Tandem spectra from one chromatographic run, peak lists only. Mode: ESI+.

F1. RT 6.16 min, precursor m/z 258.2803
258.279:100 256.301:50 196.923:12 207.025:12 256.271:11 219.069:11 133.104:8 234.200:8 196.186:8

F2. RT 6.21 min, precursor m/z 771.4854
771.484:100 371.169:11 769.106:9 231.137:8 390.953:8 188.918:8 680.373:8 388.144:7 430.953:7 676.563:7 226.942:7 415.239:7 335.133:7 370.882:7 215.158:6 704.931:6 353.196:6 283.225:6

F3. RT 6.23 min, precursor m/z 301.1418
301.140:100 245.076:9 258.276:9 147.120:8 181.957:8 173.143:8 151.152:8 189.124:7 202.166:7 259.092:7 223.135:7 179.109:7 182.102:7 173.125:6 91.050:6 140.928:6 286.237:5 203.961:5

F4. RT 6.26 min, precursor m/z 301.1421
301.142:100 258.280:9 183.121:5 137.833:5 252.985:5 172.100:5 256.179:5 282.282:5 105.072:5 157.073:5 199.152:5 121.097:5 220.935:5 167.049:4 219.152:4 111.844:4 117.064:4 140.142:4

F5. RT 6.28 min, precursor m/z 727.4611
727.460:100 411.185:4 407.160:4 237.151:4 289.144:4 629.375:4 301.140:4 333.165:4 158.203:4 488.301:4 502.292:4 375.194:3 725.936:3 527.127:3 443.162:3 653.114:3 288.143:3 549.370:3

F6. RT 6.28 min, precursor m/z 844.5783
844.578:100 758.499:15 759.509:9 760.521:8 686.477:7 301.181:5 841.297:4 644.462:4 382.122:4 491.208:4 456.862:4 207.136:4 340.197:3 556.169:3 259.128:3 278.051:3 589.203:3 221.068:3

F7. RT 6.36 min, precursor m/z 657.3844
657.381:100 543.312:21 392.215:12 544.318:8 289.177:5 655.380:5 524.151:5 235.127:4 169.103:4 379.303:4 222.149:4 579.566:4 641.408:4 561.489:4 288.051:3 452.254:3 630.385:3 76.002:3

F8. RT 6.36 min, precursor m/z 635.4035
196.132:100 635.397:27 197.136:17 633.384:12 319.225:11 292.238:7 321.231:6 209.132:6 513.260:6 157.840:6 207.173:6 154.129:6 171.065:6 291.238:5 177.112:5 247.209:5 364.231:5 520.281:5

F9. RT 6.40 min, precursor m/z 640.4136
640.410:100 196.134:21 197.137:18 637.410:14 553.287:14 431.280:10 363.196:9 273.145:9 295.140:9 634.172:8 407.493:8 373.231:7 308.195:7 420.230:7 638.429:7 232.094:7 599.405:7 342.201:7

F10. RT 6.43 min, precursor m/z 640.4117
640.410:100 197.135:64 196.133:57 637.407:23 636.400:22 333.197:19 226.082:18 334.171:18 329.885:18 383.165:18 524.913:17 136.089:17 543.170:16 289.035:16 111.046:15 182.107:15 186.152:15 385.225:15

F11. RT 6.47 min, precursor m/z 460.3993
460.399:100 419.185:16 321.784:12 337.163:12 337.066:11 215.099:11 315.204:11 235.041:10 287.153:10 377.196:10 244.221:9 440.243:9 341.990:9 398.130:9 440.293:9 179.005:9 156.080:8 155.060:8

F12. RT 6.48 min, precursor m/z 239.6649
225.146:100 203.115:72 218.134:47 180.077:27 224.126:24 168.095:24 227.131:23 165.112:23 154.107:21 162.984:21 237.158:21 158.103:19 204.108:19 188.025:17 205.113:17 157.088:16 170.010:15

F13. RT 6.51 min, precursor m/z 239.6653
225.146:100 218.136:54 204.117:28 162.974:23 196.112:22 165.105:19 182.094:16 218.181:16 104.144:15 179.112:15 197.024:15 195.112:14 212.069:14 137.071:14 171.096:14 168.074:13 154.120:13 205.125:13

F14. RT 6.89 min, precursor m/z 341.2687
341.266:100 246.737:10 302.297:8 339.302:7 339.258:7 207.102:7 338.346:7 107.087:6 135.118:6 178.056:6 310.914:6 299.060:6 327.147:6 142.092:6 169.120:6 243.137:6 111.113:5 209.154:5

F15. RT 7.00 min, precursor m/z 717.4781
717.478:100 631.405:24 559.379:13 645.456:7 632.402:5 560.389:5 646.456:4 232.203:4 325.218:3 131.091:3 415.292:3 377.221:3 294.238:3 605.163:3 232.744:3 305.187:3 166.964:3 639.077:3

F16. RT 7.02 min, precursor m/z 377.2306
377.232:100 375.221:12 203.947:9 259.140:9 309.197:9 356.149:8 267.182:8 182.078:8 266.941:8 308.156:8 365.395:7 334.190:7 343.233:7 318.250:7 135.111:7 241.075:6 310.217:6 375.183:6

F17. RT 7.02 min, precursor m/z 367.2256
367.224:100 365.268:47 267.170:35 322.710:11 330.229:11 137.015:10 324.317:10 225.132:10 258.167:10 352.235:9 276.199:9 310.691:9 111.079:9 339.211:9 183.960:8 239.108:8 103.040:8 147.079:8

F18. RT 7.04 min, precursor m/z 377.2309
377.231:100 368.669:7 284.808:7 299.698:7 121.071:6 123.045:6 339.221:6 274.145:6 309.954:6 245.124:5 267.156:5 309.362:5 375.256:5 255.994:5 264.932:5 374.273:5 231.174:5 319.173:5

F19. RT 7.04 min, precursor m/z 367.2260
367.224:100 365.268:46 286.313:24 267.169:23 365.143:17 258.164:14 284.187:10 322.181:9 139.074:8 268.165:8 263.124:8 319.696:8 331.219:8 331.716:8 161.132:7 279.137:7 322.778:7 169.141:7

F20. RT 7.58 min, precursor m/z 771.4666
771.466:100 711.406:44 753.465:16 712.412:13 656.388:9 769.590:8 473.248:8 769.445:7 655.371:7 714.404:7 769.484:7 671.267:7 226.952:7 574.336:7 179.914:6 349.194:6 735.439:6 305.187:6

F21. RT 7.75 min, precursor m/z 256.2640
256.264:100 237.124:6 156.921:5 207.191:5 133.067:5 196.850:5 187.987:5 125.093:4 179.962:4 188.986:4 170.007:4 232.919:4 158.150:4 169.123:4 116.106:4 123.114:4 199.172:4 146.009:3

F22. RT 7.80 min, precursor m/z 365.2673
365.267:100 226.951:17 286.319:14 357.201:9 225.738:8 304.148:8 345.245:8 327.233:7 350.855:7 294.218:7 342.168:7 258.948:6 295.154:6 335.224:6 344.221:6 170.932:6 246.100:6 294.942:6

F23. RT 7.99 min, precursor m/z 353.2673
353.267:100 313.177:32 249.147:18 194.124:16 351.250:16 295.287:12 194.065:12 331.317:12 285.692:11 266.103:11 143.088:11 314.317:10 337.307:10 315.189:9 118.928:9 188.098:9 237.145:9 324.682:9

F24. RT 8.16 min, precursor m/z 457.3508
457.349:100 209.163:10 409.222:9 221.148:9 455.357:9 261.220:8 331.122:8 330.923:8 345.241:8 410.834:8 347.292:8 367.200:7 287.268:7 189.167:7 421.299:7 133.982:7 289.119:7 393.171:7

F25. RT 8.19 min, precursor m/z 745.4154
745.415:100 701.420:24 158.967:10 702.423:10 727.393:10 347.215:10 409.210:8 315.197:7 446.794:7 387.262:6 703.432:6 683.420:6 742.458:6 319.188:6 743.392:6 629.139:5 743.515:5 625.441:5

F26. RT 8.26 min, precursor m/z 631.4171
631.420:100 349.270:13 424.180:10 430.916:9 474.382:9 335.133:8 247.204:8 411.282:8 281.176:7 373.089:7 434.878:7 342.864:7 310.130:7 393.254:7 519.833:7 287.204:6 313.289:6 562.367:6

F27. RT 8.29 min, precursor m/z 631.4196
631.419:100 226.949:4 288.919:4 382.865:3 629.405:3 377.286:3 508.856:3 627.393:3 424.188:2 359.220:2 520.254:2 325.278:2 350.292:2 424.900:2 494.672:2 349.260:2 628.367:2 554.832:2

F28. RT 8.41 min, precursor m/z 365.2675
365.266:100 222.159:53 263.164:29 149.095:28 347.258:22 223.160:19 251.160:16 279.231:15 158.963:13 363.249:13 264.169:11 226.954:11 137.056:10 341.093:10 237.146:10 348.266:9 180.106:9 193.123:8

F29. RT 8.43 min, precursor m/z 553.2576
553.251:100 419.190:8 421.171:6 288.917:6 489.280:6 327.377:6 433.168:6 218.963:6 135.050:6 422.266:5 374.079:5 524.236:5 347.150:5 433.239:5 440.150:5 290.158:5 473.250:5 511.403:5

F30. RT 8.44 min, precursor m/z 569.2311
569.228:100 226.950:13 567.281:7 549.461:7 430.906:7 454.316:7 301.263:7 364.929:7 158.967:6 362.919:6 548.450:6 563.332:6 243.934:6 289.142:6 338.231:6 552.423:6 191.027:6 255.207:6

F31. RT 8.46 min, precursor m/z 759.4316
759.427:100 715.432:8 329.208:7 347.220:7 697.426:7 741.419:5 535.285:4 571.356:4 716.440:4 226.947:3 698.436:3 373.193:3 699.850:2 501.314:2 742.423:2 273.144:2 679.219:2 723.292:2

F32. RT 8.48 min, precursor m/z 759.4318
759.429:100 715.436:9 347.218:8 741.414:5 697.429:4 716.439:3 742.419:3 571.357:3 348.222:2 329.207:2 535.295:2 572.366:2 743.435:2 698.430:1 757.037:1 373.195:1 561.256:1 167.064:1

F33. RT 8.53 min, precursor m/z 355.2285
355.227:100 331.303:13 336.719:10 288.925:7 286.840:7 334.201:6 105.074:6 335.307:6 325.214:5 127.089:5 154.122:5 155.107:5 224.958:5 211.096:5 276.805:5 353.139:5 219.022:5 290.923:5

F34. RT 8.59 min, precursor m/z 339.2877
339.286:100 213.128:8 146.055:6 297.109:6 179.151:6 282.789:6 268.898:5 337.204:5 207.136:5 325.263:5 337.110:4

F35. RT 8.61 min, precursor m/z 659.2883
339.286:100 659.288:67 340.288:24 521.260:17 347.243:14 657.530:14 341.298:13 657.355:13 406.092:11 323.357:11 328.278:10 625.242:10 598.445:10 294.942:10 135.007:9 348.209:9 604.443:9 647.247:9

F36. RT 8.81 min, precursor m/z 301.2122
301.212:100 258.251:81 257.247:33 240.237:21 123.115:14 259.254:14 239.236:11 299.326:8 211.160:8 283.215:8 163.109:8 181.158:8 112.129:7 97.100:7 179.085:7 299.148:7 276.260:7 109.102:7

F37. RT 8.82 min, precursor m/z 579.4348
301.210:100 579.435:55 302.213:19 577.404:18 323.211:8 318.193:8 105.080:7 222.132:7 339.068:7 451.294:7 476.222:7 491.305:7 302.280:6 489.326:6 298.823:6 354.262:6 227.143:6 291.201:6

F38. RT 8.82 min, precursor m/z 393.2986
393.299:100 313.167:19 331.177:16 170.995:12 303.198:11 199.004:9 391.283:8 352.198:7 362.303:7 375.306:6 118.984:6 143.086:6 189.014:6 305.124:6 354.191:6 195.067:6 277.185:6 157.101:5

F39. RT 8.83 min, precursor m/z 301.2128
301.212:100 258.251:38 257.248:18 240.240:13 259.253:7 239.238:6 276.259:5 241.243:5 275.257:4 166.176:3 135.117:2 277.799:2 173.151:2 237.219:2 143.010:2 226.178:2 140.152:2 138.137:2

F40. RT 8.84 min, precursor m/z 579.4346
301.212:100 579.431:76 302.217:26 577.413:11 301.173:9 490.547:8 127.040:7 313.174:7 326.299:7 321.182:7 312.331:6 322.278:6 437.185:6 342.238:6 363.213:6 503.327:6 560.236:6 207.165:6

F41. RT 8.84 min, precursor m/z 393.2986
393.298:100 313.165:11 331.180:8 170.994:7 315.169:5 198.997:5 303.207:5 263.162:5 128.065:4 305.243:4 140.982:4 185.025:4 360.292:4 143.069:4 167.041:4 151.027:4 293.110:4 314.171:4

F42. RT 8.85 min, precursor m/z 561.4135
561.412:100 302.214:33 301.210:30 559.131:19 291.197:14 559.385:9 303.223:7 543.401:4 292.199:4 151.076:3 559.297:3 265.143:3 385.221:3 292.238:2 308.156:2 397.710:2 119.086:2 293.205:2

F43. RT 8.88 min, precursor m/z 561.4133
561.408:100 559.128:33 302.215:21 559.376:17 301.212:16 558.299:9 291.196:9 293.194:8 545.408:8 366.681:7 265.140:7 433.369:6 453.783:6 161.062:6 340.388:6 431.316:6 214.082:5 559.503:5

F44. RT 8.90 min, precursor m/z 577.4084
577.404:100 291.191:25 292.193:13 293.136:13 301.210:12 575.412:12 364.218:11 391.248:10 350.208:8 575.362:8 377.232:8 363.212:7 559.392:7 574.408:7 144.078:6 259.227:6 208.103:6 251.168:6

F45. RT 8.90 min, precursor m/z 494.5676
494.563:100 288.922:12 170.082:9 465.332:9 448.811:8 492.288:8 270.310:8 379.287:7 422.153:7 492.573:6

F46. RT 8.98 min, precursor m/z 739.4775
739.475:100 391.206:12 721.462:9 603.349:6 629.368:5 503.299:5 392.219:4 604.360:4 671.458:3 346.169:3 541.352:3 722.474:3 687.962:3 121.104:3 276.238:3 226.953:3 592.345:3 736.363:3

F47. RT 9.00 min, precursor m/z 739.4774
739.476:100 721.459:11 391.206:11 603.348:8 639.421:6 629.362:6 392.207:5 226.950:5 135.081:5 722.477:4 604.367:4 630.383:4 205.076:4 542.330:4 162.939:4 290.125:3 391.267:3 441.296:3

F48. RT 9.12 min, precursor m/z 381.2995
381.297:100 314.214:8 313.208:7 342.757:5 133.085:5 183.175:5 378.230:5 235.166:5 358.786:4 243.947:4 354.352:4 158.055:4 226.952:4 340.179:4 379.281:4 101.080:4 340.950:4 153.022:4

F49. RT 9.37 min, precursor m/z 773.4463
773.446:100 226.959:25 729.454:16 498.903:15 771.499:8 466.532:8 745.441:8 207.024:7 431.312:7 494.560:7 496.572:6 505.320:6 257.276:6 438.191:6 738.562:6 343.125:6 359.156:6 430.922:6

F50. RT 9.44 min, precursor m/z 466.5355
466.533:100 463.317:12 387.204:8 464.419:8 240.896:8 406.421:7 329.105:7 236.863:7 279.244:7 288.920:7 311.712:6 135.051:6 385.240:6 351.231:5 426.285:5 460.173:5 192.961:5 463.280:5

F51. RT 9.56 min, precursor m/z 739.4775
739.476:100 226.954:24 158.966:10 721.458:10 391.208:9 629.354:8 603.347:8 737.505:7 361.226:6 452.212:6 631.388:6 722.449:6 371.069:6 332.192:6 362.259:6 427.202:6 381.411:6 321.168:5

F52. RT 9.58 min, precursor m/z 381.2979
381.303:100 137.133:62 123.129:56 363.723:55 226.951:52 365.330:51 129.066:49 171.096:48 274.225:44 151.005:43 344.247:41 366.373:40 101.044:38 295.185:38

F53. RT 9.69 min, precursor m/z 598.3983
598.397:100 595.375:16 595.920:8 587.404:8 595.453:6 294.937:6 595.346:6 596.422:6 587.899:6 336.265:6 446.978:5 210.108:5 310.093:5 323.174:5 455.819:5 526.807:5 226.949:5 399.202:5

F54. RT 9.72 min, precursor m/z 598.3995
598.398:100 595.374:15 596.415:13 562.356:11 226.951:8 596.589:7 430.915:7 596.328:7 595.463:7 180.055:6 529.801:6 276.148:6 596.051:6 595.920:6 117.090:6 596.381:6 243.161:5 314.730:5

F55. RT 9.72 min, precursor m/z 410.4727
410.471:100 372.158:14 407.223:11 381.242:10 373.241:10 400.114:9 140.958:9 312.312:9 186.217:8 251.173:8 391.231:7 287.183:7 317.972:7 343.228:7 363.111:7 371.843:7 342.236:7 142.123:7

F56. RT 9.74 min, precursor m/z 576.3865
576.383:100 573.445:18 573.902:13 574.404:10 574.457:10 235.125:8 158.963:7 442.881:7 378.230:6 552.378:5 188.101:5 295.219:5 232.135:5 288.967:5 572.283:5 277.096:5 113.075:4 439.255:4

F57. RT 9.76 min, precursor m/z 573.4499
439.768:100 302.086:89 571.415:89 573.449:87 238.904:74 254.147:74 551.331:74 565.888:74 248.184:71 210.114:69 380.272:69 507.797:64 288.920:63 356.216:63 227.133:57 462.464:57 571.336:53 492.315:50

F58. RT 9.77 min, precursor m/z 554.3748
554.375:100 551.881:16 552.628:16 550.627:15 509.745:13 551.344:13 177.112:13 352.896:13 142.938:12 129.990:11 282.321:11 331.231:11 133.088:11 529.473:11 240.917:10 511.170:10 303.156:10 551.831:10

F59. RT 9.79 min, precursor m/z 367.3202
367.319:100 336.723:5 253.881:5 365.337:5 170.108:5 171.169:4 257.116:4 184.889:4 185.092:4 311.108:4 320.864:4 327.241:4 301.197:4 365.303:4 109.098:4 201.120:4 270.890:4 277.146:4

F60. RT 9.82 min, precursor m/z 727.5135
727.512:100 725.492:65 226.956:12 550.471:9 686.449:7 681.498:6 682.510:6 476.795:6 286.190:5 508.151:5 566.215:5 725.418:5 271.267:5 524.835:5 554.344:5 578.857:5 523.223:5 685.442:5

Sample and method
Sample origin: Cyanobacteria
Acquired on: maXis
Study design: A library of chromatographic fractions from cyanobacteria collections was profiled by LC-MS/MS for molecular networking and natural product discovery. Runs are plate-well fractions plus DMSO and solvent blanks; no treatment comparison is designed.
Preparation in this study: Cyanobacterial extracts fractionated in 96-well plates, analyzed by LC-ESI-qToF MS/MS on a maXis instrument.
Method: LC-ESI-qToF MS/MS, maXis
Dataset: Cyanobacteria
